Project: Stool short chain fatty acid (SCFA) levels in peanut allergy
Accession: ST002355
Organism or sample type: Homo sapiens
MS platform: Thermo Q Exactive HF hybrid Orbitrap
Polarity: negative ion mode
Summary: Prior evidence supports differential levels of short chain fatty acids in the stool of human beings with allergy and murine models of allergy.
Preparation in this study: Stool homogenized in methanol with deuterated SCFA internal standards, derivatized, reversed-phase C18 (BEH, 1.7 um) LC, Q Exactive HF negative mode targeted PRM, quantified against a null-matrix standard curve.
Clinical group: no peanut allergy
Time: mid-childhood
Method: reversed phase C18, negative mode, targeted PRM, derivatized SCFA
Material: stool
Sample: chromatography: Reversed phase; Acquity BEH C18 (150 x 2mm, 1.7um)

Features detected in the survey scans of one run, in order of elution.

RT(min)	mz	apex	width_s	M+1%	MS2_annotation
8.21	178.815	3.4e4	11	-
8.21	458.144	1.2e5	3	18
8.21	234.761	3.5e4	5	-
8.22	318.979	5.2e4	3	-
8.22	232.764	4.7e4	12	-
8.27	376.079	6.7e4	3	16
8.28	171.831	4.4e4	4	-
8.29	280.094	3.9e4	3	-
8.29	228.161	2.9e4	4	-
8.30	325.095	6.1e5	3	19	C16H13N4O4-
8.30	393.082	2.9e4	3	21
8.32	307.142	3.7e4	3	-
8.34	171.831	4.7e4	10	-
8.38	316.198	1.9e5	3	18
8.42	417.117	3.0e5	3	18
8.45	306.073	4.6e4	3	13
8.46	171.831	4.7e4	3	-
8.50	307.142	7.4e4	3	14
8.50	257.819	3.6e4	60	-
8.54	169.833	1.6e5	57	-
8.54	207.837	1.4e5	62	-
8.54	209.834	4.2e4	61	-
8.54	255.822	3.5e4	61	-
8.54	205.839	1.4e5	61	-
8.54	265.851	2.8e4	61	-
8.55	171.831	5.3e4	8	-
8.55	167.836	1.7e5	58	-
8.61	222.052	1.2e5	3	10
8.63	456.128	3.8e4	2	23
8.63	379.234	3.1e4	14	-
8.64	423.083	4.4e4	3	19
8.64	387.107	5.5e5	3	17
8.65	310.160	2.0e5	3	15
8.66	205.009	4.3e4	109	-
8.66	171.831	4.1e4	3	-
8.66	230.986	3.9e4	22	-
8.70	347.244	4.7e4	3	18
8.71	198.093	3.0e4	3	-
8.76	268.986	3.0e4	16	-
8.78	171.831	4.7e4	10	-
8.79	465.247	3.7e4	4	23
8.80	263.878	7.9e4	3	8
8.81	165.978	3.1e4	3	-
8.84	294.982	5.6e4	49	-
8.84	171.831	4.5e4	5	-
8.86	206.988	3.3e4	56	-
8.86	274.996	4.7e4	36	-
8.88	262.993	3.5e4	19	-
8.89	322.141	1.8e5	3	17
8.89	171.831	4.1e4	4	-
8.91	228.991	1.4e5	28	6
8.92	293.007	1.8e5	37	-
8.92	231.006	8.2e4	25	-
8.92	401.122	1.1e5	3	19
8.94	171.831	4.4e4	3	-
8.95	215.129	2.0e5	5	13
8.96	334.103	5.6e4	3	14
8.97	266.115	1.9e6	3	13
8.97	302.092	6.2e4	3	13
8.97	329.111	4.4e4	3	-
8.97	363.005	3.6e4	3	-
8.98	365.003	3.2e4	3	-
8.99	341.126	4.7e4	3	20
8.99	194.924	1.0e5	157	-
9.06	171.831	4.6e4	8	-
9.10	171.831	4.5e4	2	-
9.11	245.161	3.7e5	3	12
9.11	244.154	4.6e4	3	-
9.12	171.980	1.3e5	3	-
9.12	173.977	4.6e4	3	-
9.13	247.001	1.8e5	34	-
9.16	333.182	4.0e4	3	20
9.16	171.831	4.2e4	4	-
9.17	236.104	1.4e6	4	12
9.17	183.004	1.4e5	3	7
9.18	272.081	7.5e4	3	-
9.18	299.100	3.8e4	4	-
9.19	454.210	5.5e4	3	-
9.19	339.110	3.8e4	3	20
9.22	170.944	4.5e4	68	-
9.22	337.013	4.3e4	25	-
9.22	458.071	1.2e5	4	20
9.23	342.051	3.4e5	5	10
9.23	347.086	1.0e5	3	-
9.23	345.057	7.0e4	4	-
9.23	346.047	6.2e4	5	-
9.23	343.138	4.7e4	3	-
9.23	352.081	4.3e4	4	-
9.23	337.057	3.8e4	4	-
9.24	245.160	7.3e7	4	12
9.24	281.137	6.1e6	3	12
9.24	291.166	1.6e6	4	13
9.24	308.157	1.4e6	4	11
9.24	246.158	7.2e5	4	11
9.24	491.329	4.2e5	3	25
9.24	313.148	2.2e5	3	14
9.24	359.154	1.9e5	4	12
9.24	363.097	1.7e5	4	8
9.24	390.084	1.5e5	3	12
9.24	343.060	7.7e4	3	-
9.24	343.128	6.8e4	3	-
9.24	282.135	5.7e4	3	-
9.24	178.815	4.7e4	4	-
9.24	159.007	4.6e4	5	-
9.24	380.055	3.9e4	5	-
9.24	229.165	3.8e4	3	-
9.24	335.193	3.2e4	5	-
9.24	372.023	3.0e4	5	-
9.24	244.155	9.6e6	4	-
9.24	280.131	8.3e5	3	-
9.24	282.128	2.5e5	3	-
9.24	290.160	2.2e5	3	-
9.24	490.323	1.1e5	3	-
9.24	326.989	1.0e5	52	-
9.24	279.125	9.6e4	3	-
9.24	487.179	2.8e4	4	-
9.25	242.177	3.0e5	3	12
9.25	349.082	3.8e4	4	-
9.25	312.142	3.3e4	4	-
9.25	271.021	2.9e4	6	-
9.25	243.148	1.2e6	4	-
9.25	307.150	1.8e5	4	-
9.25	343.060	6.4e4	2	-
9.25	309.154	2.9e4	4	-
9.26	242.142	1.7e5	4	-
9.26	343.043	4.0e4	4	-
9.26	370.026	3.9e4	5	-
9.27	245.231	2.4e5	4	11
9.27	317.089	4.9e4	2	-
9.27	341.045	4.9e4	5	-
9.27	237.036	3.6e4	78	-
9.27	234.762	2.9e4	10	-
9.27	223.098	3.8e4	7	-
9.27	226.911	2.9e4	4	-
9.28	307.023	5.7e4	61	-
9.29	232.764	4.6e4	10	-
9.30	260.997	2.8e4	16	-
9.31	205.839	1.0e5	13	-
9.31	272.081	7.9e4	3	15
9.31	257.819	3.5e4	13	-
9.31	255.822	3.1e4	12	-
9.31	236.104	1.4e6	4	13
9.31	299.100	3.6e4	4	-
9.33	171.831	4.2e4	6	-
9.34	409.091	3.2e4	3	-
9.36	225.015	2.9e4	46	-
9.37	497.107	3.4e4	2	21
9.38	331.080	3.8e5	3	16
9.38	377.086	4.9e4	3	-
9.38	367.057	4.8e4	3	16
9.38	394.076	3.2e4	3	-
9.41	167.836	1.3e5	11	-
9.41	169.833	1.1e5	10	-
9.41	171.831	4.1e4	4	-
9.43	171.831	3.8e4	3	-
9.43	427.101	1.6e5	3	20
9.43	368.087	2.9e4	3	-
9.44	300.099	7.3e5	3	16	C15H14N3O4-
9.45	207.836	1.0e5	13	-
9.45	336.076	2.9e4	3	-
9.46	230.766	3.6e4	3	-
9.47	278.991	6.0e4	15	-
9.49	384.046	1.6e5	4	-
9.49	337.100	4.8e4	3	-
9.49	289.012	3.4e4	45	-
9.49	365.985	3.2e4	5	-
9.49	338.012	2.1e5	5	9
9.49	353.116	1.6e5	4	20
9.49	297.129	9.5e4	4	-
9.49	363.988	6.4e4	4	-
9.49	329.155	4.9e4	3	-
9.49	336.993	4.8e4	52	-
9.49	486.175	3.1e4	4	-
9.50	239.123	7.5e7	4	12
9.50	275.100	6.2e6	3	13
9.50	285.129	1.5e6	4	13
9.50	302.119	1.4e6	4	12
9.50	479.254	5.0e5	3	27
9.50	336.014	3.3e5	5	-
9.50	307.111	2.0e5	4	-
9.50	357.059	1.5e5	5	19
9.50	341.048	9.8e4	4	16
9.50	337.022	8.3e4	3	16
9.50	276.097	7.4e4	3	-
9.50	337.091	5.4e4	3	-
9.50	346.043	4.7e4	4	-
9.50	374.017	4.5e4	3	-
9.50	283.021	3.1e4	8	-
9.50	452.924	2.9e4	5	-
9.50	331.023	2.8e4	53	-
9.51	240.120	7.5e5	4	-
9.51	452.033	1.2e5	4	20
9.51	274.094	4.4e4	3	-
9.51	317.007	3.0e4	17	-
9.51	238.117	3.4e5	4	-
9.51	274.078	4.6e4	4	-
9.51	269.006	3.0e4	10	-
9.52	232.985	4.5e4	15	-
9.52	337.017	3.0e4	4	-
9.52	272.081	1.0e5	4	-
9.52	255.026	6.9e4	80	-
9.52	299.100	3.4e4	4	-
9.53	236.104	1.5e6	4	13
9.55	329.234	5.6e4	3	20
9.55	230.766	2.8e4	4	-
9.56	256.073	4.2e4	3	-
9.56	171.831	3.5e4	2	-
9.56	312.137	6.7e4	3	16
9.56	266.131	6.3e4	3	16
9.60	171.831	4.0e4	4	-
9.62	250.927	7.7e4	3	-
9.62	252.924	5.0e4	4	-
9.63	279.008	1.2e5	14	-
9.63	171.831	4.4e4	3	-
9.69	171.831	4.1e4	3	-
9.73	171.831	4.2e4	1	-
9.74	192.041	1.0e5	3	8
9.74	171.831	4.3e4	3	-
9.76	222.052	5.8e4	3	-
9.78	248.997	3.5e4	34	-
9.80	171.831	3.9e4	2	-
9.81	171.980	2.9e5	3	6
9.83	171.831	3.7e4	2	-
9.84	246.981	1.4e5	13	7
9.86	306.066	1.3e5	3	16
9.86	333.085	7.4e4	3	17
9.86	270.089	2.1e6	3	14
9.86	366.979	3.5e4	3	-
9.91	171.831	4.2e4	5	-
9.96	171.831	4.5e4	3	-
9.97	229.145	4.4e4	4	-
9.98	171.831	4.0e4	2	-
10.00	171.831	4.2e4	4	-
10.01	322.998	3.4e4	10	-
10.04	414.117	6.8e4	3	17
10.05	210.096	4.5e4	5	-
10.06	217.928	2.8e4	3	-
10.06	215.930	3.2e4	3	-
10.06	265.995	3.0e4	10	-
10.07	340.824	4.9e4	4	-
10.07	280.983	3.5e4	6	-
10.07	305.119	6.0e4	3	-
10.07	351.124	4.5e4	3	25
10.08	188.951	7.9e4	13	-
10.08	164.046	2.8e6	4	8
10.08	210.052	3.5e5	4	10
10.08	200.023	2.9e5	3	7
10.08	165.043	3.3e4	3	-
10.09	190.948	5.2e4	11	-
10.09	171.831	3.6e4	4	-
10.11	264.992	5.0e5	11	-
10.11	344.979	4.6e4	6	-
10.11	238.995	9.6e4	11	-
10.12	379.080	3.2e4	3	-
10.12	171.831	4.2e4	3	-
10.13	260.997	3.6e4	14	-
10.14	325.013	1.3e5	15	-
10.15	310.998	2.2e5	14	-
10.16	171.831	3.6e4	3	-
10.19	292.987	2.9e4	31	-
10.19	171.831	3.6e4	2	-
10.20	206.057	1.6e5	3	11
10.21	171.831	3.9e4	5	-
10.22	420.157	4.4e4	3	27
10.23	338.192	3.7e4	3	-
10.26	216.966	1.9e6	3	7
10.27	296.998	2.2e5	7	-
10.27	305.082	5.7e4	3	26
10.27	243.006	3.3e4	17	-
10.29	171.831	3.6e4	5	-
10.33	376.986	5.0e4	35	-
10.34	171.831	3.5e4	2	-
10.34	262.913	6.9e4	3	-
10.35	355.004	4.3e4	33	-
10.36	171.831	3.8e4	2	-
10.37	486.237	3.2e4	3	30
10.39	311.013	3.0e4	25	-
10.40	171.831	3.5e4	2	-
10.40	235.098	3.1e4	4	-
10.41	329.234	3.6e4	3	20
10.43	171.831	4.2e4	3	-
10.45	171.831	4.0e4	4	-
10.52	281.003	3.9e4	7	-
10.52	278.987	4.9e4	10	-
10.52	171.831	4.4e4	4	-
10.55	457.185	3.5e4	3	-
10.58	250.120	1.1e5	3	15
10.59	351.124	3.8e4	3	-
10.59	171.831	4.1e4	4	-
10.60	227.129	4.4e4	4	-
10.61	315.058	3.5e4	3	-
10.62	297.047	3.5e4	3	-
10.63	329.234	4.0e4	3	-
10.64	284.104	2.8e5	3	16
10.64	166.050	6.0e4	3	-
10.65	171.831	4.1e4	3	-
10.68	171.831	4.3e4	2	-
10.68	207.102	6.9e4	6	13
10.68	251.093	1.9e5	5	15
10.69	208.073	3.0e4	3	-
10.71	171.831	3.7e4	3	-
10.72	422.184	7.8e4	3	24
10.74	250.120	1.8e5	3	12
10.77	216.966	1.3e5	3	6
10.77	199.076	8.5e4	3	14
10.79	240.991	1.4e5	6	-
10.80	243.006	4.8e4	6	-
10.80	305.007	4.6e4	7	-
10.81	170.833	3.5e4	4	-
10.82	171.831	9.4e4	4	-
10.83	236.068	2.3e5	3	10
10.83	217.865	4.6e4	5	-
10.83	272.045	4.0e4	3	-
10.83	169.833	2.9e5	4	-
10.85	193.087	3.0e5	4	12
10.85	422.184	9.4e4	3	25
10.86	278.134	4.3e4	3	-
10.86	324.140	5.2e4	3	-
10.86	171.831	4.5e4	2	-
10.90	243.160	1.2e5	3	14
10.95	206.057	4.2e5	3	9
